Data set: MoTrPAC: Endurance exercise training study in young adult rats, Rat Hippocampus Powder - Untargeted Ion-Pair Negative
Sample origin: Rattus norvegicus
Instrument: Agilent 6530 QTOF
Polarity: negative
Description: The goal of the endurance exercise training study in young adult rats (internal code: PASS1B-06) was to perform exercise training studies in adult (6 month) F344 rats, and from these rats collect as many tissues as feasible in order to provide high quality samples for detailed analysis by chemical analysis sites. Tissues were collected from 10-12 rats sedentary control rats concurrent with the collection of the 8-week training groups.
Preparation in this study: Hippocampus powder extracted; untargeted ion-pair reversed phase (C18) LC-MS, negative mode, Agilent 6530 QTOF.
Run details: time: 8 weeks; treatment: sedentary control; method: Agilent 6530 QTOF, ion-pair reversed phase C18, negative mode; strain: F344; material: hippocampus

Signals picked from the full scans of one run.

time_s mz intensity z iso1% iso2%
829 782.042 1.6e3 - - -
829 912.071 1.1e3 - - -
829 662.043 1.0e3 - - -
829 943.055 1.0e3 - - -
830 769.038 2.0e3 - - -
830 725.028 2.0e3 - - -
830 112.986 1.5e3 - - -
830 856.054 1.4e3 - - -
830 903.050 1.2e3 - - -
830 969.060 1.0e3 - - -
831 496.307 1.8e3 - - -
831 820.051 1.8e3 - - -
831 817.044 1.5e3 - - -
831 864.072 1.3e3 - - -
831 514.360 1.3e3 - - -
831 954.049 1.2e3 - - -
831 888.076 9.9e2 - - -
832 789.049 1.8e3 - - -
832 753.038 1.8e3 - - -
832 840.060 1.4e3 - - -
832 702.033 1.3e3 - - -
832 792.056 1.3e3 - - -
832 671.030 1.3e3 - - -
832 690.035 1.1e3 - - -
832 881.051 1.0e3 - - -
833 743.032 1.8e3 1 66 -
833 774.051 1.4e3 - - -
833 880.079 1.2e3 - - -
833 734.053 1.2e3 - - -
833 551.326 1.1e3 - - -
833 957.054 1.1e3 - - -
833 938.075 1.0e3 - - -
833 916.070 9.9e2 - - -
833 895.044 9.7e2 - - -
834 401.899 3.8e3 - - -
834 868.065 2.5e3 - - -
834 741.036 1.7e3 - - -
834 1123.001 1.6e3 - - -
834 832.071 1.5e3 - - -
834 651.028 1.4e3 - - -
834 886.057 1.3e3 - - -
834 874.063 1.3e3 - - -
834 858.047 1.2e3 - - -
834 115.921 1.2e3 - - -
834 948.067 1.0e3 - - -
834 930.054 1.0e3 - - -
835 739.031 1.3e3 - - -
835 854.060 1.2e3 - - -
835 865.066 1.1e3 - - -
835 848.080 1.0e3 - - -
835 1175.060 1.0e3 - - -
836 681.018 1.6e3 - - -
836 729.032 1.5e3 - - -
836 788.054 1.4e3 - - -
836 810.060 1.4e3 - - -
836 513.991 1.2e3 - - -
837 468.254 1.9e3 - - -
837 828.062 1.3e3 - - -
837 426.264 1.3e3 - - -
837 748.038 1.3e3 - - -
837 728.040 1.3e3 - - -
837 830.143 1.2e3 - - -
837 920.074 1.2e3 - - -
837 894.073 1.1e3 - - -
837 790.045 1.0e3 - - -
837 717.038 1.0e3 - - -
837 593.018 1.0e3 - - -
838 411.251 2.7e3 - - -
838 747.042 1.5e3 - - -
838 1089.057 1.4e3 - - -
838 1165.059 1.3e3 - - -
838 660.195 1.2e3 - - -
838 817.057 1.2e3 - - -
838 876.066 1.2e3 - - -
838 1189.052 1.2e3 - - -
838 703.027 1.2e3 - - -
838 143.992 1.1e3 - - -
838 781.044 1.1e3 - - -
839 467.287 2.9e3 - - -
839 1079.053 1.2e3 - - -
839 720.030 1.1e3 - - -
839 843.042 1.1e3 - - -
839 1061.037 1.0e3 - - -
840 1195.046 1.4e3 - - -
840 1137.061 1.4e3 - - -
840 1031.054 1.1e3 - - -
840 967.043 1.0e3 1 95 -
840 862.068 9.9e2 - - -
840 908.062 9.9e2 - - -
840 1146.080 9.8e2 - - -
841 231.944 2.0e3 - - -
841 1179.064 1.5e3 - - -
841 546.267 1.3e3 - - -
841 901.041 1.1e3 - - -
841 888.071 1.1e3 - - -
841 1144.057 1.1e3 - - -
842 1149.056 1.6e3 - - -
842 1065.067 1.6e3 - - -
842 1013.043 1.5e3 - - -
842 1041.038 1.3e3 - - -
842 1011.041 1.2e3 - - -
843 764.050 1.2e3 - - -
843 1030.069 1.1e3 - - -
843 977.038 1.1e3 - - -
844 389.309 2.5e3 - - -
844 391.289 2.1e3 - - -
844 1111.048 1.9e3 - - -
844 1145.058 1.9e3 - - -
844 472.003 1.8e3 - - -
844 1039.042 1.7e3 - - -
844 1099.053 1.6e3 - - -
844 1085.056 1.4e3 - - -
844 1017.044 1.3e3 - - -
844 1032.069 1.3e3 - - -
844 1080.049 1.3e3 - - -
844 1027.044 1.2e3 - - -
844 554.008 1.2e3 - - -
844 595.999 1.0e3 - - -
845 1123.023 2.0e3 - - -
845 1129.062 2.0e3 - - -
845 468.285 1.9e3 - - -
845 472.258 1.9e3 - - -
845 1115.043 1.8e3 - - -
845 1125.050 1.7e3 1 73 -
845 1024.059 1.4e3 - - -
845 1031.039 1.4e3 - - -
845 1025.048 1.4e3 - - -
845 1001.026 1.3e3 - - -
845 1034.048 1.1e3 - - -
845 882.045 1.1e3 - - -
845 1090.068 1.0e3 - - -
845 935.026 9.8e2 - - -
846 1193.059 1.9e3 - - -
846 1041.049 1.7e3 - - -
846 1109.049 1.6e3 - - -
846 1133.052 1.6e3 - - -
846 1073.060 1.6e3 - - -
846 955.041 1.5e3 - - -
846 1067.043 1.5e3 - - -
846 1107.047 1.4e3 - - -
846 1144.069 1.3e3 - - -
846 998.050 1.2e3 - - -
846 979.045 1.2e3 - - -
846 792.046 1.2e3 - - -
846 1088.054 1.2e3 - - -
846 407.266 1.1e3 - - -
846 999.031 1.1e3 - - -
846 1000.062 1.0e3 - - -
846 951.034 9.8e2 - - -
847 484.277 2.2e3 1 44 -
847 1151.058 1.9e3 1 72 84
847 1173.056 1.8e3 - - -
847 1081.047 1.6e3 - - -
847 1119.056 1.6e3 1 79 -
847 985.006 1.6e3 - - -
847 544.279 1.5e3 - - -
847 1055.043 1.5e3 - - -
847 1094.065 1.5e3 - - -
847 1043.041 1.2e3 - - -
847 1084.066 1.2e3 - - -
847 390.312 1.2e3 - - -
847 1184.070 1.2e3 - - -
847 1053.054 1.2e3 1 95 -
847 993.038 1.2e3 - - -
847 1114.061 1.1e3 - - -
847 1078.052 1.1e3 - - -
847 990.044 1.1e3 - - -
847 928.054 1.0e3 - - -
848 741.809 4.3e3 - - -
848 1166.695 4.0e3 - - -
848 1097.046 2.0e3 1 65 -
848 1187.056 2.0e3 1 60 81
848 1175.053 1.9e3 - - -
848 1093.040 1.8e3 - - -
848 1135.052 1.7e3 - - -
848 1157.059 1.7e3 1 74 -
848 1103.051 1.6e3 1 92 -
848 1071.051 1.6e3 - - -
848 1069.051 1.6e3 - - -
848 982.028 1.6e3 - - -
848 1083.049 1.5e3 - - -
848 943.038 1.4e3 - - -
848 1106.060 1.4e3 - - -
848 834.044 1.4e3 - - -
848 1137.047 1.4e3 1 100 -
848 1050.053 1.4e3 - - -
848 1005.041 1.4e3 - - -
848 1048.060 1.2e3 - - -
848 1182.074 1.2e3 - - -
848 950.053 1.2e3 - - -
848 1076.064 1.2e3 - - -
848 1004.039 1.2e3 - - -
848 1060.052 1.2e3 - - -
848 1116.060 1.1e3 - - -
848 925.028 1.1e3 - - -
848 947.043 1.1e3 - - -
848 1064.057 1.1e3 - - -
849 1155.058 2.1e3 - - -
849 1131.049 2.0e3 - - -
849 1147.055 2.0e3 - - -
849 1143.051 1.9e3 - - -
849 1195.060 1.9e3 - - -
849 1095.046 1.9e3 - - -
849 1179.056 1.6e3 - - -
849 1040.047 1.6e3 - - -
849 1089.049 1.5e3 - - -
849 1068.061 1.5e3 - - -
849 1053.034 1.5e3 - - -
849 1051.036 1.5e3 - - -
849 1170.061 1.4e3 - - -
849 1194.070 1.4e3 - - -
849 1066.062 1.4e3 - - -
849 1072.073 1.4e3 - - -
849 1029.045 1.3e3 1 87 -
849 974.058 1.2e3 - - -
849 919.030 1.2e3 - - -
849 1012.053 1.2e3 - - -
849 940.057 9.9e2 - - -
849 972.057 9.8e2 - - -
850 1077.052 1.6e3 - - -
850 1100.062 1.6e3 - - -
850 1027.029 1.4e3 - - -
850 962.067 1.4e3 - - -
850 1182.060 9.8e2 - - -
851 1111.031 1.8e3 - - -
851 1011.008 1.4e3 - - -
851 956.027 1.1e3 - - -
852 1071.010 1.8e3 - - -
852 1065.004 1.8e3 - - -
852 1153.014 1.7e3 - - -
852 1085.017 1.6e3 - - -
852 1125.001 1.5e3 - - -
852 553.990 1.2e3 - - -
852 1000.037 1.0e3 - - -
852 930.996 9.8e2 - - -
853 1109.007 2.0e3 - - -
853 1043.005 1.7e3 - - -
853 1191.017 1.6e3 1 114 -
854 484.262 3.7e3 1 39 -
854 467.272 3.3e3 - - -
854 739.372 2.8e3 - - -
854 1037.995 2.6e3 - - -
854 391.277 2.3e3 - - -
854 1165.012 2.3e3 - - -
854 1163.013 2.3e3 - - -
854 1181.016 2.0e3 1 90 -
854 1097.017 1.9e3 - - -
854 1175.011 1.9e3 - - -
854 1040.012 1.9e3 - - -
854 496.296 1.9e3 - - -
854 1159.013 1.8e3 - - -
854 1149.015 1.8e3 - - -
854 1057.008 1.7e3 1 87 -
854 1105.007 1.6e3 - - -
854 1083.012 1.6e3 - - -
854 1070.016 1.5e3 - - -
854 1031.002 1.4e3 - - -
854 415.342 1.3e3 - - -
854 954.010 1.3e3 - - -
854 999.006 1.3e3 - - -
854 949.010 1.2e3 - - -
854 958.010 1.1e3 - - -
854 960.012 1.1e3 - - -
855 983.974 4.2e3 - - -
855 656.811 3.2e3 - - -
855 516.239 1.9e3 - - -
855 1147.007 1.9e3 - - -
855 1156.020 1.9e3 - - -
855 1093.012 1.8e3 1 103 -
855 1172.032 1.8e3 - - -
855 1035.016 1.6e3 - - -
855 1121.020 1.6e3 - - -
855 1174.028 1.6e3 - - -
855 1114.020 1.6e3 1 103 -
855 976.999 1.5e3 - - -
855 1049.007 1.4e3 - - -
855 955.017 1.4e3 - - -
855 986.008 1.3e3 - - -
855 950.009 1.2e3 - - -
855 910.036 1.1e3 - - -
855 771.164 1.1e3 - - -
855 965.003 1.1e3 - - -
856 1167.059 2.1e3 - - -
857 826.761 4.0e3 - - -
857 401.886 3.3e3 - - -
857 1142.025 2.4e3 - - -
857 1122.995 2.3e3 - - -
857 1081.009 2.0e3 - - -
857 1133.014 2.0e3 1 85 -
857 1183.017 2.0e3 1 83 91
857 1136.030 1.9e3 - - -
857 1169.017 1.9e3 - - -
857 1112.024 1.9e3 - - -
857 1198.032 1.8e3 - - -
857 1072.019 1.8e3 1 93 -
857 407.252 1.8e3 - - -
857 1024.020 1.8e3 - - -
857 1129.013 1.7e3 - - -
857 1044.015 1.6e3 - - -
857 1037.010 1.5e3 - - -
857 976.003 1.4e3 - - -
857 996.015 1.4e3 - - -
857 979.004 1.4e3 - - -
857 225.178 1.3e3 - - -
857 1001.004 1.3e3 - - -
857 143.987 1.2e3 - - -
857 947.003 1.1e3 - - -
857 941.106 1.0e3 - - -
858 1042.016 2.0e3 - - -
858 1120.019 2.0e3 - - -
858 953.013 1.9e3 - - -
858 1079.009 1.8e3 - - -
858 982.002 1.7e3 - - -
858 1091.008 1.7e3 - - -
858 1122.026 1.7e3 - - -
858 1041.009 1.7e3 - - -
858 1020.018 1.7e3 - - -
858 1010.015 1.5e3 - - -
858 971.003 1.4e3 - - -
858 997.006 1.3e3 - - -
858 587.311 1.3e3 - - -
858 951.005 1.1e3 - - -
858 1026.081 1.1e3 - - -
858 932.011 1.1e3 1 78 106
858 513.288 1.0e3 - - -
858 474.964 1.0e3 - - -
858 938.032 9.8e2 - - -
859 1146.027 2.1e3 - - -
859 1118.023 2.1e3 - - -
859 1056.021 2.0e3 - - -
859 1178.027 1.9e3 1 110 104
859 1151.019 1.9e3 - - -
859 1104.018 1.8e3 - - -
859 1034.018 1.8e3 - - -
859 391.281 1.7e3 - - -
859 1190.038 1.7e3 - - -
859 1052.016 1.7e3 1 90 94
859 1039.005 1.7e3 - - -
859 434.274 1.6e3 - - -
859 1089.009 1.6e3 - - -
859 1103.008 1.6e3 - - -
859 990.019 1.5e3 - - -
859 1009.011 1.5e3 - - -
859 1007.003 1.3e3 - - -
859 1005.010 1.3e3 - - -
859 574.289 1.3e3 - - -
859 486.260 1.0e3 - - -
859 944.012 1.0e3 - - -
860 1074.026 1.7e3 - - -
860 961.021 1.4e3 - - -
860 1014.059 1.2e3 - - -
861 1048.020 1.8e3 - - -
861 1080.017 1.8e3 - - -
861 1173.016 1.7e3 - - -
861 1131.020 1.7e3 1 102 -
861 327.186 1.7e3 - - -
861 1137.013 1.6e3 - - -
861 1028.014 1.6e3 - - -
861 1175.026 1.6e3 - - -
861 1073.005 1.6e3 - - -
861 1184.020 1.6e3 - - -
861 1143.005 1.6e3 1 111 -
861 1051.009 1.5e3 - - -
861 1002.020 1.4e3 - - -
861 1077.019 1.4e3 - - -
861 954.021 1.4e3 - - -
861 491.312 1.2e3 - - -
861 998.995 1.2e3 - - -
861 940.004 1.1e3 - - -
861 957.002 1.1e3 - - -
862 716.493 4.2e3 - - -
862 1114.886 2.9e3 - - -
862 638.243 2.8e3 - - -
862 1167.012 2.1e3 - - -
862 1128.020 1.9e3 - - -
862 1070.006 1.8e3 - - -
862 1108.021 1.8e3 - - -
862 1140.015 1.8e3 - - -
862 1046.012 1.6e3 - - -
862 1095.112 1.6e3 1 52 -
862 1191.003 1.6e3 - - -
862 1111.019 1.5e3 - - -
862 1029.005 1.4e3 - - -
862 497.295 1.4e3 - - -
862 1045.000 1.4e3 - - -
862 432.115 1.2e3 - - -
862 989.004 1.2e3 - - -
862 570.312 1.1e3 - - -
863 859.968 3.8e3 1 26 -
863 1029.921 2.5e3 - - -
863 1176.032 2.3e3 - - -
863 1090.019 2.1e3 - - -
863 494.283 2.1e3 - - -
863 1116.025 1.7e3 - - -
863 670.247 1.7e3 - - -
863 1008.011 1.7e3 - - -
863 1168.034 1.7e3 - - -
863 554.284 1.6e3 - - -
863 1194.046 1.6e3 - - -
863 1016.016 1.6e3 1 71 81
